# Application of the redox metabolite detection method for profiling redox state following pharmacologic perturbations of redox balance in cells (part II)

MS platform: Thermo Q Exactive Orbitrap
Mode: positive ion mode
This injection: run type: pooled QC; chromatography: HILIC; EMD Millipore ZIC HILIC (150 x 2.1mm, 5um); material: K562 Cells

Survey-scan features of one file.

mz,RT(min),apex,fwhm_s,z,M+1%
242.910,19.66,7.9e4,11,-,-
412.821,19.66,7.8e4,9,-,-
284.866,19.66,7.5e4,15,-,-
324.857,19.66,7.1e4,15,-,-
196.938,19.66,6.4e4,13,-,-
390.829,19.66,5.3e4,11,-,-
430.821,19.66,4.5e4,9,-,-
222.916,19.66,4.1e4,9,-,-
350.847,19.66,3.9e4,9,-,-
202.886,19.66,3.8e4,11,-,-
300.201,19.66,2.6e4,18,-,-
202.917,19.69,1.1e5,13,-,-
428.795,19.69,8.5e4,9,-,-
494.767,19.69,6.7e4,9,-,-
180.904,19.69,6.6e4,13,-,-
268.863,19.69,5.5e4,15,-,-
406.802,19.69,5.5e4,11,-,-
146.159,19.69,4.8e4,9,-,-
258.852,19.69,4.8e4,9,-,-
207.174,19.69,3.9e4,48,-,-
304.862,19.69,3.3e4,11,-,-
111.117,19.69,2.7e4,15,-,-
256.263,19.69,2.6e4,18,-,-
142.122,19.69,2.6e4,9,-,-
388.803,19.73,1.0e5,13,-,-
78.956,19.73,8.8e4,46,-,-
258.883,19.73,6.6e4,11,-,-
444.770,19.73,6.6e4,11,-,-
340.830,19.73,6.1e4,44,-,-
422.776,19.73,5.5e4,15,-,-
366.821,19.73,5.2e4,13,-,-
218.859,19.73,4.3e4,9,-,-
122.096,19.73,3.4e4,20,-,-
236.112,19.73,2.8e4,24,-,-
528.740,19.73,2.8e4,9,-,-
119.085,19.76,1.2e5,53,-,-
284.837,19.76,1.1e5,33,-,-
526.716,19.76,6.4e4,15,-,-
324.829,19.76,4.5e4,13,-,-
466.777,19.76,3.8e4,31,-,-
274.825,19.76,3.7e4,13,-,-
344.839,19.76,3.7e4,11,-,-
202.892,19.76,3.5e4,11,-,-
406.775,19.76,3.3e4,9,-,-
268.103,19.76,3.0e4,22,-,-
139.075,19.76,3.0e4,9,-,-
428.274,19.76,2.7e4,13,-,-
404.777,19.80,1.3e5,31,-,-
382.795,19.80,1.0e5,28,-,-
460.744,19.80,7.1e4,26,-,-
340.803,19.80,6.3e4,24,-,-
212.911,19.80,4.0e4,37,-,-
360.828,19.80,3.3e4,13,-,-
174.896,19.80,3.2e4,28,-,-
239.128,19.80,3.2e4,20,-,-
128.107,19.80,3.0e4,17,-,-
218.865,19.84,7.6e4,28,-,-
542.689,19.84,7.0e4,26,-,-
544.751,19.84,5.7e4,26,-,-
582.707,19.84,5.0e4,20,-,-
478.714,19.84,4.4e4,20,-,-
820.573,19.84,3.8e4,11,-,-
444.795,19.84,3.7e4,24,-,-
704.644,19.84,2.9e4,11,-,-
294.856,19.84,2.6e4,9,-,-
300.811,19.87,1.9e5,24,-,-
398.769,19.87,1.5e5,20,-,-
376.787,19.87,1.1e5,20,-,-
250.843,19.87,8.4e4,26,-,-
290.831,19.87,5.6e4,22,-,-
536.680,19.87,5.4e4,11,-,-
574.636,19.87,5.4e4,15,-,-
520.707,19.87,5.3e4,11,-,-
422.749,19.87,5.2e4,20,-,-
622.724,19.87,5.1e4,20,-,-
660.680,19.87,4.5e4,17,-,-
598.681,19.87,4.2e4,17,-,-
290.799,19.87,3.8e4,24,-,-
478.741,19.87,3.4e4,20,-,-
213.159,19.87,3.2e4,48,-,-
440.748,19.87,3.2e4,15,-,-
232.841,19.91,1.7e5,22,-,-
96.928,19.91,7.6e4,22,-,-
416.741,19.91,4.9e4,13,-,-
152.920,19.91,4.4e4,28,-,-
378.785,19.91,4.0e4,17,-,-
300.644,19.91,3.0e4,20,-,-
185.117,19.91,2.9e4,28,-,-
276.831,19.95,1.4e5,20,-,-
316.784,19.95,1.4e5,20,-,-
243.980,19.95,1.1e5,20,-,-
460.769,19.95,7.5e4,22,-,-
180.871,19.95,5.5e4,22,-,-
476.743,19.95,5.4e4,17,-,-
492.691,19.95,5.0e4,13,-,-
438.723,19.95,5.0e4,17,-,-
336.810,19.95,4.7e4,22,-,-
372.751,19.95,4.7e4,15,-,-
576.699,19.95,4.5e4,13,-,-
452.699,19.95,4.3e4,13,-,-
278.829,19.95,4.2e4,17,-,-
514.699,19.95,4.1e4,13,-,-
184.073,19.95,3.6e4,22,-,-
720.619,19.95,3.3e4,17,-,-
376.802,19.95,3.3e4,20,-,-
516.697,19.95,3.1e4,9,-,-
456.722,19.95,2.9e4,20,-,-
698.635,19.95,2.8e4,9,-,-
420.751,19.98,1.4e5,24,-,-
436.725,19.98,1.3e5,20,-,-
370.753,19.98,1.1e5,20,-,-
356.778,19.98,1.0e5,17,-,-
414.743,19.98,1.0e5,17,-,-
138.919,19.98,9.6e4,20,-,-
277.094,19.98,9.5e4,33,-,-
498.725,19.98,8.9e4,17,-,-
252.048,19.98,8.7e4,26,-,-
560.725,19.98,7.8e4,20,-,-
558.663,19.98,7.7e4,17,-,-
482.751,19.98,7.4e4,24,-,-
260.857,19.98,7.2e4,26,-,-
476.717,19.98,6.4e4,22,-,-
232.040,19.98,6.4e4,31,-,-
360.813,19.98,6.1e4,24,-,-
198.923,19.98,5.8e4,22,-,-
454.725,19.98,5.6e4,22,-,-
234.839,19.98,5.5e4,15,-,-
400.767,19.98,4.7e4,22,-,-
332.788,19.98,4.6e4,24,-,-
384.793,19.98,4.5e4,24,-,-
658.608,19.98,3.8e4,13,-,-
636.637,19.98,3.6e4,13,-,-
183.101,19.98,3.6e4,42,-,-
638.699,19.98,3.6e4,13,-,-
782.616,19.98,3.5e4,15,-,-
698.598,19.98,3.5e4,20,-,-
113.060,19.98,3.2e4,15,-,-
162.099,19.98,2.7e4,11,-,-
234.865,20.02,7.8e4,24,-,-
254.864,20.02,7.0e4,26,-,-
372.779,20.02,6.6e4,24,-,-
320.836,20.02,4.9e4,31,-,-
212.851,20.02,4.7e4,26,-,-
606.751,20.02,3.8e4,20,-,-
198.898,20.02,3.4e4,26,-,-
644.705,20.02,3.2e4,15,-,-
292.829,20.02,3.1e4,11,-,-
250.807,20.02,3.0e4,20,-,-
194.877,20.06,7.5e4,33,-,-
356.804,20.06,7.0e4,31,-,-
438.750,20.06,6.9e4,31,-,-
251.054,20.06,6.3e4,37,-,-
560.687,20.06,4.3e4,13,-,-
84.044,20.06,2.9e4,11,-,-
274.858,20.09,7.2e4,33,-,-
316.814,20.09,6.1e4,33,-,-
172.919,20.09,6.0e4,31,-,-
196.878,20.09,5.6e4,39,-,-
234.833,20.09,4.9e4,31,-,-
504.721,20.09,4.4e4,9,-,-
388.803,20.09,4.4e4,20,-,-
360.828,20.09,3.9e4,18,-,-
155.118,20.09,3.3e4,28,-,-
544.714,20.09,3.3e4,15,-,-
213.094,20.09,3.1e4,44,-,-
106.086,20.09,2.6e4,20,-,-
238.890,20.13,6.7e4,37,-,-
274.825,20.13,3.8e4,15,-,-
324.829,20.13,3.1e4,13,-,-
218.891,20.17,1.2e5,35,-,-
304.862,20.17,4.7e4,13,-,-
268.863,20.17,4.0e4,18,-,-
181.122,20.17,3.7e4,20,-,-
428.795,20.17,3.3e4,13,-,-
306.857,20.20,8.5e4,20,-,-
258.883,20.20,7.4e4,20,-,-
156.945,20.20,7.2e4,26,-,-
234.869,20.20,7.1e4,20,-,-
300.840,20.20,6.7e4,20,-,-
178.903,20.20,6.3e4,35,-,-
204.226,20.20,3.0e4,28,-,-
193.158,20.20,2.9e4,18,-,-
89.060,20.20,2.6e4,20,-,-
148.060,20.20,2.6e4,20,-,-
184.920,20.24,8.5e4,28,-,-
146.925,20.24,6.8e4,28,-,-
202.886,20.24,4.2e4,18,-,-
372.829,20.24,4.1e4,18,-,-
324.856,20.24,4.0e4,26,-,-
406.802,20.24,3.9e4,18,-,-
218.859,20.24,3.5e4,15,-,-
222.917,20.24,3.3e4,11,-,-
258.851,20.24,3.0e4,11,-,-
202.917,20.28,1.2e5,24,-,-
242.910,20.28,6.8e4,20,-,-
196.938,20.28,5.3e4,24,-,-
234.922,20.28,4.5e4,24,-,-
212.084,20.28,4.4e4,13,-,-
312.899,20.28,4.0e4,20,-,-
390.828,20.28,3.7e4,13,-,-
122.096,20.28,3.3e4,53,-,-
212.164,20.28,3.0e4,11,-,-
550.216,20.28,2.8e4,48,-,-
685.200,20.28,2.8e4,15,-,-
250.891,20.31,1.3e5,22,-,-
180.904,20.31,6.0e4,22,-,-
284.866,20.31,5.7e4,18,-,-
219.195,20.31,3.4e4,50,-,-
178.122,20.31,3.0e4,37,-,-
204.915,20.31,2.7e4,13,-,-
365.206,20.31,2.6e4,42,-,-
185.117,20.35,3.7e4,24,-,-
120.044,20.35,3.1e4,18,-,-
367.294,20.35,2.8e4,15,-,-
276.885,20.35,2.8e4,15,-,-
215.157,20.35,2.7e4,24,-,-
334.873,20.35,2.7e4,13,-,-
218.895,20.38,8.1e4,26,-,-
290.884,20.38,6.4e4,24,-,-
207.159,20.38,2.9e4,70,-,-
356.855,20.38,2.8e4,18,-,-
256.165,20.42,2.8e4,24,-,-
226.159,20.42,2.6e4,63,-,-
758.218,20.46,3.3e4,13,-,-
125.090,20.46,3.0e4,57,-,-
207.174,20.49,4.1e4,48,-,-
181.939,20.49,2.9e4,11,-,-
233.174,20.49,2.8e4,9,-,-
215.157,20.53,3.0e4,26,-,-
153.050,20.57,3.5e4,37,-,-
200.950,20.57,3.2e4,15,-,-
139.075,20.57,2.8e4,44,-,-
156.138,20.57,2.6e4,24,-,-
178.086,20.60,2.7e4,22,-,-
197.008,20.64,2.9e4,9,-,-
340.881,20.64,2.6e4,15,-,-
195.088,20.68,4.1e4,35,-,-
127.039,20.68,3.1e4,15,-,-
120.044,20.68,2.7e4,18,-,-
113.115,20.68,2.7e4,15,-,-
290.268,20.68,2.6e4,20,-,-
484.894,20.71,3.9e4,24,-,-
388.126,20.71,2.8e4,9,-,-
178.122,20.71,2.7e4,15,-,-
119.085,20.75,1.2e5,15,-,-
198.905,20.86,3.1e4,9,-,-
217.106,20.90,2.7e4,15,-,-
